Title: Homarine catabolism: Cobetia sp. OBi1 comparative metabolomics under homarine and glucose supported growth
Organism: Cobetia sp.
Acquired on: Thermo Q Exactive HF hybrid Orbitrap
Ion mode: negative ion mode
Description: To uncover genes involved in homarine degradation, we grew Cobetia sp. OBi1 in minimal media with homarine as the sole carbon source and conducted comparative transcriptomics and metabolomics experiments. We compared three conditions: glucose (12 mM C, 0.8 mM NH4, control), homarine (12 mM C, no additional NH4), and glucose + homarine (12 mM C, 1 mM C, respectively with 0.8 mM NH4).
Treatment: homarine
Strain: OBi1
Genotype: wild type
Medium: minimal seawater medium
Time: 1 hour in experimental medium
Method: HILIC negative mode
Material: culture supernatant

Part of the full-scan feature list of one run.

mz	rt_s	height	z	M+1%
412.059	203	8.8e4	-	-
200.997	203	7.8e4	-	-
120.056	205	3.2e5	-	-
150.067	205	1.5e5	-	-
149.060	205	7.9e4	-	-
281.249	205	7.4e4	-	-
100.985	206	1.5e5	-	-
155.946	206	5.1e4	-	-
68.013	207	1.5e5	-	-
159.066	207	1.3e5	-	-
337.331	207	1.2e5	-	-
110.035	207	1.2e5	-	-
169.098	207	1.1e5	-	-
238.018	207	8.5e4	-	-
188.093	207	8.4e4	-	-
82.953	207	8.3e4	-	-
96.008	207	7.8e4	-	-
265.158	207	7.0e4	-	-
100.003	207	6.4e4	-	-
145.040	209	1.1e5	-	-
212.018	209	1.1e5	-	-
123.918	209	5.9e4	-	-
163.062	210	2.2e5	-	-
114.935	210	2.1e5	-	-
136.051	210	1.9e5	-	-
107.043	210	1.0e5	-	-
124.051	210	8.4e4	-	-
170.996	210	8.3e4	-	-
125.035	210	7.3e4	-	-
161.045	211	1.0e5	-	-
448.181	211	9.0e4	-	-
299.093	211	7.4e4	-	-
227.058	211	6.7e4	-	-
194.940	212	9.6e4	-	-
61.017	213	2.4e5	-	-
212.238	213	8.0e4	-	-
156.996	213	6.7e4	-	-
139.937	213	5.6e4	-	-
114.935	215	1.9e5	-	-
256.029	215	1.5e5	-	-
239.096	215	1.2e5	-	-
310.903	215	8.9e4	-	-
123.901	215	7.6e4	-	-
187.061	215	7.5e4	-	-
143.071	215	6.6e4	-	-
215.082	216	6.7e4	-	-
340.204	216	6.2e4	-	-
248.582	217	9.5e4	-	-
168.050	217	9.4e4	-	-
135.035	217	7.6e4	-	-
257.240	217	6.2e4	-	-
82.040	218	4.2e5	-	-
91.029	218	2.8e5	-	-
242.013	218	2.2e5	-	-
65.013	218	1.9e5	-	-
111.055	218	1.6e5	-	-
167.057	218	1.2e5	-	-
272.884	218	1.0e5	-	-
249.970	218	9.6e4	-	-
281.249	218	6.4e4	-	-
123.921	218	5.9e4	-	-
497.173	219	1.2e5	-	-
164.035	219	1.0e5	-	-
61.027	221	8.3e4	-	-
108.995	221	6.0e4	-	-
241.218	222	6.9e4	-	-
164.002	222	6.0e4	-	-
93.017	222	5.7e4	-	-
117.091	223	8.9e4	-	-
258.922	223	6.4e4	-	-
227.178	224	1.1e5	-	-
358.132	224	5.3e4	-	-
221.082	225	1.1e5	-	-
132.056	226	2.8e5	-	-
105.045	226	2.0e5	-	-
131.035	226	1.4e5	-	-
136.051	226	1.2e5	-	-
97.040	226	6.3e4	-	-
489.035	227	1.2e5	-	-
161.045	227	1.0e5	-	-
277.018	228	9.3e4	-	-
117.928	228	8.9e4	-	-
200.997	228	5.3e4	-	-
235.122	228	2.5e5	-	-
131.071	228	1.4e5	-	-
208.934	228	1.2e5	-	-
139.014	228	8.0e4	-	-
250.145	228	5.8e4	-	-
215.083	228	5.6e4	-	-
201.510	229	1.6e5	-	-
336.899	229	6.5e4	-	-
229.018	230	1.8e5	-	-
114.029	231	1.1e5	-	-
356.977	231	7.8e4	-	-
111.019	231	7.6e4	-	-
123.990	231	4.8e4	-	-
190.002	232	3.2e5	-	-
95.975	232	1.3e5	-	-
93.017	232	8.6e4	-	-
139.937	232	8.0e4	-	-
